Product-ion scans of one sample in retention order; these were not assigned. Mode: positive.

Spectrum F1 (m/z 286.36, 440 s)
286.31|100; 284.29|14; 220.94|10; 284.33|6; 247.23|5; 260.92|5; 113.06|5; 197.03|5; 226.00|5; 240.93|5; 265.63|5; 170.01|5; 174.98|5; 199.04|5; 279.95|4; 106.09|4; 109.10|4; 172.06|4; 231.08|4; 240.88|4; 286.23|4; 202.04|4; 239.14|4; 101.00|4; 140.21|4; 221.23|4; 210.91|4; 227.19|4

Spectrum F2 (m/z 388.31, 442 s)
388.25|100; 276.12|10; 133.10|7; 245.13|7; 262.18|7; 335.28|7; 287.90|7; 225.72|7; 310.41|7; 149.02|6; 188.36|6; 255.84|6; 356.56|6; 149.04|6; 208.12|6; 251.86|6; 324.32|6; 360.03|6; 236.17|6; 250.03|6; 347.30|6; 194.12|6; 223.16|6; 139.11|6; 173.13|6; 212.13|6; 369.22|6; 234.95|5

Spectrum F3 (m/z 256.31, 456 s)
256.26|100; 163.15|6; 139.84|6; 227.12|6; 170.86|5; 148.58|5; 99.08|5; 166.33|5; 132.22|5; 240.63|5; 114.06|4; 215.12|4; 134.96|4; 149.10|4; 217.93|4; 254.18|4; 102.09|4; 202.98|4; 229.31|4; 148.05|4; 237.18|4; 237.11|4; 176.10|4; 191.17|4; 213.91|4; 223.08|3; 232.93|3; 104.74|3

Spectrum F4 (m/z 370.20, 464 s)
370.14|100; 338.12|27; 310.12|19; 311.12|8; 339.12|7; 204.08|3; 295.09|3; 309.11|3; 308.11|2; 342.11|2; 326.06|2; 358.68|2; 277.58|2; 292.11|2; 164.06|2; 332.99|2; 352.42|2; 296.10|2; 53.77|2; 101.68|2; 130.03|2; 221.08|2; 338.16|2; 355.12|2; 135.10|2; 160.27|2; 169.39|2; 283.14|2

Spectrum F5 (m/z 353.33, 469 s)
353.26|100; 288.91|10; 109.10|5; 141.97|5; 193.14|5; 313.88|5; 111.08|5; 187.89|5; 132.96|4; 220.93|4; 249.14|4; 353.21|4; 93.07|4; 252.90|4; 96.93|4; 335.29|4; 336.29|4; 296.28|4; 351.24|4; 235.13|4; 282.91|4; 338.34|4; 214.91|3

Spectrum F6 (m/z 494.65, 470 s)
494.56|100; 288.93|18; 179.10|9; 221.14|8; 453.34|8; 492.32|8; 331.88|8; 173.02|8; 349.50|7; 356.90|7; 452.31|7; 492.36|7; 353.27|7; 457.27|7; 390.84|7; 491.31|7; 271.88|7; 140.06|6; 346.87|6; 458.15|6; 332.13|6; 419.87|6; 404.85|6; 226.95|6; 494.32|5

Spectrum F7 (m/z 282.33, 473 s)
282.28|100; 247.24|33; 265.25|20; 135.12|17; 128.10|15; 111.12|15; 182.19|12; 248.25|12; 266.26|12; 149.13|11; 212.20|11; 234.96|9; 137.13|9; 240.23|9; 117.71|8; 142.13|8; 169.16|8; 191.18|8; 246.34|8; 95.08|8; 109.10|8; 282.68|8; 97.10|8; 123.12|8; 125.09|8; 139.11|8; 150.12|8; 173.33|8

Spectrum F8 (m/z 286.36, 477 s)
286.31|100; 220.93|15; 191.38|12; 158.09|11; 115.75|11; 132.99|11; 195.81|11; 108.40|10; 238.94|10; 124.69|9; 102.94|9; 174.03|9; 268.30|9; 284.29|9; 286.26|9; 176.01|9; 191.07|8; 272.07|8; 54.98|8; 284.32|7; 240.92|7; 257.53|7; 209.62|7; 241.98|7

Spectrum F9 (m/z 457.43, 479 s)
457.35|100; 434.24|9; 455.21|7; 436.37|7; 283.80|6; 239.15|6; 422.02|6; 143.07|6; 333.02|6; 392.90|6; 376.83|5; 375.37|4

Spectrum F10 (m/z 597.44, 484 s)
597.34|100; 595.38|6; 204.06|4; 378.25|4; 597.24|4; 381.75|4; 391.18|4; 344.17|4; 563.85|4; 158.96|3; 220.93|3; 475.30|3; 495.56|3; 97.55|3; 292.26|3; 393.19|3; 259.10|3; 226.95|3; 486.21|3; 271.71|3; 273.14|3; 283.27|3; 439.18|3; 274.15|3; 292.23|3; 309.19|3; 402.44|3; 595.63|3

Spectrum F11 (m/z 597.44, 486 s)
597.34|100; 562.60|6; 295.11|6; 154.05|5; 464.20|5; 488.87|5; 556.27|5; 216.08|5; 161.14|4; 194.08|4; 288.92|4; 503.75|4; 370.86|4; 246.09|4; 297.25|4; 303.10|4; 404.28|4; 556.50|4; 595.42|4; 269.09|4; 294.20|4; 340.86|4; 422.87|4; 492.80|4; 553.75|4; 577.34|4; 292.26|4; 581.69|4

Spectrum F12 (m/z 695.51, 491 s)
695.39|100; 695.46|13; 424.89|11; 692.49|7; 397.40|7; 692.38|7; 511.20|6; 524.80|6; 639.89|6; 555.83|6; 629.92|6; 158.96|6; 226.95|6; 330.99|6; 615.72|6; 695.28|6; 526.29|5; 693.36|5; 593.36|5; 437.77|5; 647.86|5; 577.33|5; 604.21|5; 325.15|5; 635.71|5; 561.84|5; 279.10|5; 358.25|5

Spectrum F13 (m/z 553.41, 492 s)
553.31|100; 205.11|11; 352.32|11; 172.05|11; 531.69|11; 327.21|10; 323.13|10; 406.23|10; 431.27|10; 485.12|10; 231.05|9; 550.85|9; 441.18|8; 184.07|8; 284.30|8; 248.13|8; 520.67|8; 335.17|7; 485.36|7; 267.15|7; 440.90|7; 418.87|7; 553.10|7

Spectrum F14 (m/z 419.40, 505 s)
419.32|100; 375.86|5; 318.20|4; 369.91|4; 214.91|4; 313.32|4; 286.07|3; 300.91|3; 288.92|3; 327.19|3; 416.19|3; 419.22|3; 350.90|3

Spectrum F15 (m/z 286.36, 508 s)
286.31|100; 220.93|10; 240.92|9; 110.41|6; 284.29|6; 89.30|5; 276.16|5; 174.29|5; 185.39|5; 239.91|4; 241.95|4; 253.17|4; 117.09|4; 227.99|4; 244.21|4; 251.67|4; 251.92|4; 286.43|4; 74.65|4; 269.30|4; 281.68|4; 52.79|4; 120.75|4; 260.90|4; 173.10|4; 268.29|4; 269.22|4; 106.88|4

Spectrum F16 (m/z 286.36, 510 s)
286.31|100; 220.93|17; 284.29|11; 286.17|7; 272.13|7; 113.06|7; 270.02|6; 191.94|6; 232.64|6; 271.09|6; 93.40|5; 160.13|5; 174.06|5; 268.30|4

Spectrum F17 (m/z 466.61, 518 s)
466.53|100; 353.27|12; 124.08|9; 360.32|9; 463.23|8; 433.26|8; 208.30|7; 435.07|7; 255.21|7; 282.05|7; 159.97|6; 315.31|6; 365.19|6; 127.22|6; 262.92|6; 295.63|6; 437.74|6; 331.48|6; 354.82|6; 233.19|5; 381.30|5; 196.10|5; 226.95|5; 259.91|5; 462.71|5; 464.28|5

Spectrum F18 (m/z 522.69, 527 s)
522.60|100; 258.27|7; 498.59|6; 270.32|6; 478.81|6; 520.35|6; 388.86|6; 448.53|6; 485.28|6; 140.06|6; 225.07|6; 489.76|6; 498.28|6; 520.84|6; 493.13|6; 519.31|6; 519.78|6; 405.24|5; 476.61|5; 508.53|5; 340.20|5; 421.83|5; 522.41|5; 169.10|5; 347.18|5; 411.20|5; 438.98|5; 510.01|5

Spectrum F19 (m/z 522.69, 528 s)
522.59|100; 424.89|8; 185.04|8; 520.58|8; 520.65|7; 522.86|7; 305.91|7; 159.01|7; 343.99|7; 472.99|7; 350.28|6; 366.84|6; 334.89|6; 422.90|6; 507.54|6; 183.04|6; 225.07|6; 355.04|6; 522.68|6; 306.86|6; 351.35|6

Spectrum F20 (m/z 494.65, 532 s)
494.56|100; 226.95|8; 242.28|7; 288.93|6; 220.93|6; 356.91|6; 67.92|4; 391.35|4; 241.27|4; 494.94|4; 214.65|4; 472.29|4; 407.02|4; 280.51|4; 421.29|4; 468.19|3; 491.49|3; 491.77|3; 495.00|3; 417.95|3; 471.83|3; 492.81|3; 135.06|3; 425.89|3; 262.18|3; 424.90|3; 477.45|3; 466.42|3

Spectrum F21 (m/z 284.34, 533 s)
284.29|100; 135.11|10; 284.35|8; 114.49|8; 248.83|6; 249.24|6; 153.13|6; 112.96|6; 251.66|6; 282.15|6; 265.22|6; 109.10|6; 235.18|6; 140.91|5; 145.74|5; 186.18|5; 213.44|5; 259.88|5; 172.77|5; 223.21|5; 257.18|5; 72.41|5; 142.08|5; 163.15|5; 172.16|5; 182.80|5; 116.11|5; 284.34|3

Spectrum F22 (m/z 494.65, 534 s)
494.56|100; 288.92|16; 226.95|7; 362.93|3; 91.54|3; 491.15|3; 409.13|3; 483.20|3; 278.88|3; 283.25|3; 418.28|3; 356.91|3; 382.29|3; 416.90|3; 270.32|3; 302.39|3; 381.80|3; 404.50|3; 158.96|3; 334.21|3; 402.87|3; 451.67|3; 243.17|3; 350.88|3; 494.86|3; 193.95|2; 281.48|2; 396.85|2

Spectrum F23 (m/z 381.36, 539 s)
381.30|100; 109.10|8; 378.79|4; 132.99|4; 59.78|4; 340.16|4; 351.28|4; 364.28|4; 345.13|4; 379.28|4; 262.88|4; 361.84|4; 338.34|3; 296.74|3; 379.24|3; 234.26|3; 313.20|3; 351.47|3; 277.45|3; 341.24|3; 361.73|3; 315.15|3; 199.75|3; 239.25|3; 311.19|3

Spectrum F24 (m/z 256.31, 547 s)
256.26|100; 116.60|4; 200.24|3; 111.13|3; 229.72|3; 61.90|3; 107.96|3; 123.12|3; 171.81|3; 170.77|3; 214.97|3; 216.54|3; 178.99|3; 131.34|3; 198.22|3; 110.10|2; 125.02|2; 204.77|2; 233.06|2; 240.97|2; 95.29|2; 191.24|2; 115.65|2; 199.58|2; 238.25|2; 241.14|2; 98.05|2; 132.68|2

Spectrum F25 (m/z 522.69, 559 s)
522.60|100; 306.90|3; 173.15|3; 314.86|3; 285.12|3; 331.62|3; 412.38|3; 270.32|3; 491.37|3; 506.77|3; 223.10|3; 268.29|3; 323.64|3; 345.84|3; 313.24|3; 520.58|3; 379.67|3; 474.80|3; 479.26|3; 320.90|3; 483.85|3; 507.36|3; 214.01|3; 456.83|2; 225.93|2; 516.09|2; 519.20|2; 112.07|2

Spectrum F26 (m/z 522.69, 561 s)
522.60|100; 520.57|7; 270.31|6; 250.54|4; 407.81|4; 522.68|4; 381.19|4; 226.95|3; 371.00|3; 458.12|3; 218.89|3; 439.84|3; 520.37|3; 513.82|3; 321.87|3; 383.28|3; 520.63|3; 106.95|3; 460.29|3; 501.18|3; 249.48|3; 520.43|3; 288.91|2; 519.33|2; 184.89|2

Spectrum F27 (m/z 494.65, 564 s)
494.56|100; 288.92|5; 381.29|5; 242.28|4; 226.95|3; 382.29|2; 158.96|2; 247.89|2; 243.30|2; 270.28|2; 270.31|2; 478.19|2; 226.98|2; 362.93|2; 291.88|2; 79.59|2; 291.92|2; 271.30|2; 476.59|2; 448.70|2; 492.82|2; 240.27|1; 399.87|1; 491.33|1; 494.32|1; 187.08|1; 327.73|1; 449.27|1

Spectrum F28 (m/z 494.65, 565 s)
494.56|100; 288.92|5; 226.95|4; 381.30|4; 242.28|4; 270.32|3; 155.10|2; 382.47|2; 494.77|2; 158.96|2; 411.29|2; 480.98|2; 251.82|2; 75.83|2; 190.86|2; 301.22|2; 353.54|2; 264.18|2; 494.34|2; 244.29|2; 337.86|2; 437.81|2; 224.65|2; 262.01|2; 428.90|2; 492.65|2; 99.10|2; 407.42|2

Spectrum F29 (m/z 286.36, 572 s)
286.31|100; 107.97|12; 220.94|11; 127.14|9; 222.02|8; 157.09|8; 204.86|8; 233.19|8; 261.90|8; 100.07|7; 284.33|7; 173.71|7; 286.18|6; 187.08|6; 203.91|6; 218.11|6; 146.03|6; 243.21|6; 210.75|6; 251.16|6; 286.14|6; 268.29|4

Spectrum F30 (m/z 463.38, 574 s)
463.30|100; 293.23|40; 235.14|36; 460.79|35; 351.17|35; 428.72|35; 158.96|34; 242.21|33; 214.24|33; 425.20|33; 329.83|30; 251.26|30; 262.92|30; 463.41|29; 461.50|28; 271.24|27; 315.95|27; 419.20|27; 227.96|26; 349.30|26; 460.17|26; 386.05|26; 388.65|25

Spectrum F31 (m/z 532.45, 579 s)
532.36|100; 521.86|15; 529.36|14; 521.37|13; 529.88|13; 226.95|12; 133.08|11; 158.96|9; 515.37|8; 343.22|8; 517.35|8; 284.37|8; 216.14|8; 463.84|7; 489.80|7; 530.41|7; 504.30|7; 352.90|7; 464.31|7; 128.95|7; 530.37|7; 229.21|6; 532.60|6; 415.83|6; 530.83|6; 282.82|6; 443.15|6; 316.79|6

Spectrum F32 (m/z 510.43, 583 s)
510.34|100; 508.58|51; 510.58|12; 371.16|9; 473.53|8; 508.43|7; 420.87|7; 233.13|6; 363.18|6; 373.71|6; 499.35|6; 360.11|6; 500.35|6; 508.83|6; 166.60|6; 352.80|5; 232.13|5; 442.86|5; 499.84|5; 499.87|5; 158.96|5; 289.93|5; 326.15|5; 378.21|5; 502.64|5; 508.34|5; 471.14|5; 226.95|4

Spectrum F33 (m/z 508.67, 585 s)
508.58|100; 166.76|8; 306.90|8; 188.10|7; 144.07|7; 161.11|7; 230.65|7; 499.84|7; 475.28|7; 442.88|7; 185.90|7; 499.35|7; 143.08|7; 186.01|7; 226.95|6; 124.83|6; 177.11|6; 225.58|6; 432.87|6; 508.81|6; 298.87|6; 346.77|6; 469.80|6; 506.35|6; 221.14|6; 301.48|5; 397.22|5; 210.11|5

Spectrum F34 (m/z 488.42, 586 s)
488.33|100; 345.01|8; 188.05|6; 461.40|6; 276.16|5; 486.32|5; 134.09|5; 416.79|5; 254.15|5; 399.80|5; 450.19|5; 466.49|5; 485.90|5; 485.00|5; 486.45|5; 351.19|5; 455.39|5; 460.80|5; 470.83|5; 486.82|5; 249.18|4; 256.68|4; 272.91|4; 488.57|4; 226.95|4; 477.33|3; 485.35|3

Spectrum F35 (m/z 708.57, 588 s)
708.45|100; 493.31|19; 494.31|8; 519.32|6; 520.32|5; 236.06|4; 466.54|4; 226.95|4; 405.32|4; 471.24|4; 617.19|4; 131.52|4; 371.20|4; 120.74|3; 216.14|3; 336.09|3; 372.16|3; 404.91|3; 649.45|3; 301.17|3; 559.41|3; 674.50|3; 227.09|3; 365.06|3; 219.13|3; 226.97|3; 274.18|3; 408.20|3

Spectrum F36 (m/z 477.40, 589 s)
477.32|100; 475.33|7; 366.20|6; 389.21|6; 384.74|5; 133.25|5; 462.74|5; 153.05|4; 477.43|4; 106.95|4; 343.16|4; 362.20|4; 365.19|4; 475.40|4; 433.28|4; 413.27|4; 318.86|4; 229.05|4; 362.93|4; 167.11|4; 206.89|4; 326.15|4

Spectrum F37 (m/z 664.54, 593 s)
664.42|100; 475.31|55; 449.29|25; 226.95|19; 661.45|19; 450.29|18; 476.30|13; 158.96|11; 449.34|9; 458.85|9; 459.86|9; 430.92|9; 219.24|9; 662.46|9; 407.24|8; 447.30|8; 413.30|8; 295.94|8; 229.11|8; 346.79|8; 362.93|8; 628.91|8; 310.31|8; 388.85|8; 425.13|7; 498.87|7; 230.12|7; 347.79|7

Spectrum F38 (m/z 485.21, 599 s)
172.11|100; 116.05|35; 173.12|23; 441.13|13; 218.10|12; 439.13|11; 440.13|10; 483.56|8; 156.13|6; 287.03|6; 208.13|6; 59.43|6; 165.86|6; 483.37|6; 123.54|6; 216.93|6; 280.91|6; 345.32|6; 485.13|5; 171.21|5; 172.02|5; 118.05|5; 437.70|5; 54.26|5; 114.22|5; 174.11|5; 59.03|5; 449.09|4

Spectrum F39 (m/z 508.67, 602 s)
508.58|100; 506.33|14; 360.32|12; 508.51|10; 260.89|10; 489.81|10; 506.49|9; 493.56|9; 318.81|8; 339.60|8; 378.77|8; 413.27|8; 414.78|8; 506.55|8; 506.26|8; 282.32|8; 490.53|8; 306.90|7; 460.10|7; 240.03|7; 270.32|7; 372.17|7; 465.16|7; 107.95|7

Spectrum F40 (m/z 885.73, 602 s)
495.30|100; 494.56|59; 413.26|39; 496.30|27; 495.56|26; 226.95|8; 496.57|7; 414.26|6; 497.31|4

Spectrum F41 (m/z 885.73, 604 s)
494.56|100; 495.57|66; 495.30|52; 413.27|37; 226.95|31; 496.30|22; 414.26|11; 430.97|10; 885.57|8; 430.90|7; 301.14|7; 807.77|7; 359.21|6; 739.78|6; 348.56|6; 491.34|6; 496.91|6; 497.59|6; 242.92|6; 821.59|6; 748.32|6; 488.77|6; 140.06|6; 494.65|6; 664.16|6; 377.34|5; 409.12|5; 233.93|5

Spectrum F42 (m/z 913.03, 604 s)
522.59|100; 523.60|38; 226.95|16; 524.60|16; 909.65|10; 910.63|8; 263.39|7; 845.72|6; 413.26|6; 520.58|6; 450.18|5; 494.58|5; 505.64|5; 172.11|5; 288.92|5; 466.53|5; 495.24|5; 595.22|5; 910.55|5; 368.78|5; 572.07|5; 653.42|5; 421.56|5; 521.37|5; 525.61|5; 352.89|4; 414.25|4; 636.24|4

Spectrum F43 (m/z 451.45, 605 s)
451.37|100; 413.26|60; 228.13|14; 414.27|13; 301.14|8; 427.19|8; 261.01|8; 314.84|8; 415.06|8; 278.17|8; 210.11|8; 430.36|8; 128.07|7; 434.22|7; 190.90|7; 386.33|7; 337.85|7; 181.15|7; 288.93|7; 336.92|7; 163.47|7; 188.99|7; 227.17|7; 451.28|7; 188.87|6; 300.87|6; 132.99|6; 317.90|6

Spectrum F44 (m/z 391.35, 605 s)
391.28|100; 149.02|29; 391.20|10; 167.03|5; 185.89|5; 139.91|5; 346.79|5; 204.21|5; 279.16|5; 150.03|4; 320.87|4; 123.11|4; 254.98|4; 306.91|4; 355.86|4; 320.95|4; 109.10|4; 348.91|4; 389.28|4; 391.56|4; 243.34|4; 163.07|4; 347.81|4

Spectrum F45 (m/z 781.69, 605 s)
391.28|100; 413.26|90; 414.27|32; 226.95|26; 781.48|15; 415.27|13; 362.92|13; 392.28|13; 430.90|13; 301.14|12; 51.75|12; 410.47|12; 171.01|12; 777.56|12; 779.52|11; 333.01|10; 618.86|10; 90.36|9; 391.33|9; 124.03|9; 592.83|9; 498.82|9; 93.30|8; 283.18|8; 309.88|8; 360.69|8; 486.24|8; 778.57|8

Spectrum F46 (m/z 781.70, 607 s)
391.28|100; 413.26|82; 414.27|21; 779.52|21; 777.57|20; 226.95|17; 301.14|16; 285.82|11; 362.93|11; 392.29|10; 309.13|10; 702.80|10; 200.94|9; 379.90|9; 122.92|9; 158.96|9; 409.34|9; 512.85|9; 445.86|9; 711.82|9; 238.91|8; 615.12|8; 461.67|8; 781.59|8; 216.89|8; 280.94|8; 307.86|8; 243.22|8

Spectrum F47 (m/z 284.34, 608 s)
284.29|100; 230.16|5; 226.76|4; 263.88|4; 56.58|4; 243.90|4; 146.98|4; 196.97|4; 107.70|3; 282.14|3; 117.58|3; 220.85|3; 240.23|3; 261.89|3; 279.38|3; 241.14|3; 266.28|3; 113.08|3

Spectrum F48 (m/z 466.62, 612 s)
466.53|100; 466.32|8; 358.08|3; 223.12|2; 322.26|2; 427.29|2; 134.09|2; 268.85|2; 354.79|2; 341.20|2; 216.92|2; 294.44|2; 385.17|2; 423.23|2; 426.46|2; 244.29|2; 344.69|2; 397.22|2; 466.95|2; 242.29|2; 290.82|2; 429.55|2; 466.49|2; 434.37|2; 243.29|2; 466.82|2; 281.12|2; 381.24|2

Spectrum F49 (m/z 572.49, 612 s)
572.39|100; 248.13|18; 266.14|14; 348.14|13; 461.27|13; 202.12|13; 400.24|11; 243.94|10; 265.96|10; 460.27|10; 572.50|10; 82.96|9; 203.12|9; 527.98|9; 184.89|8; 570.56|8; 356.23|8; 235.96|8; 231.12|7; 249.11|7; 342.80|7; 182.07|7; 570.60|7; 346.79|7; 479.82|6; 249.08|6; 330.13|6; 334.31|6

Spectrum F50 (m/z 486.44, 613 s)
486.35|100; 374.22|12; 266.14|11; 172.11|10; 483.30|7; 391.80|6; 216.93|6; 231.05|6; 486.48|6; 278.89|5; 116.05|5; 147.99|5; 248.12|5; 396.81|5; 391.29|5; 421.10|5; 353.12|5; 213.88|5; 135.05|5; 292.93|5; 353.80|5

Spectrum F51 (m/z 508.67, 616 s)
508.58|100; 306.89|11; 226.95|8; 439.15|6; 236.16|6; 355.17|5; 143.27|5; 192.91|5; 508.65|5; 457.98|5; 412.83|5; 486.81|5; 256.30|5; 257.27|4; 377.20|4; 508.37|4; 442.90|4; 461.18|4; 167.05|4; 305.00|4; 259.75|4; 438.83|4; 492.56|4; 309.82|4; 322.22|4; 293.16|4; 294.79|4; 387.81|4

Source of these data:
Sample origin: Cyanobacteria
Instrument: maXis
Preparation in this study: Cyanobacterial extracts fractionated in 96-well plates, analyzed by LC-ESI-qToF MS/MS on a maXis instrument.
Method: LC-ESI-qToF MS/MS, maXis
Title: Cyanobacteria
Accession: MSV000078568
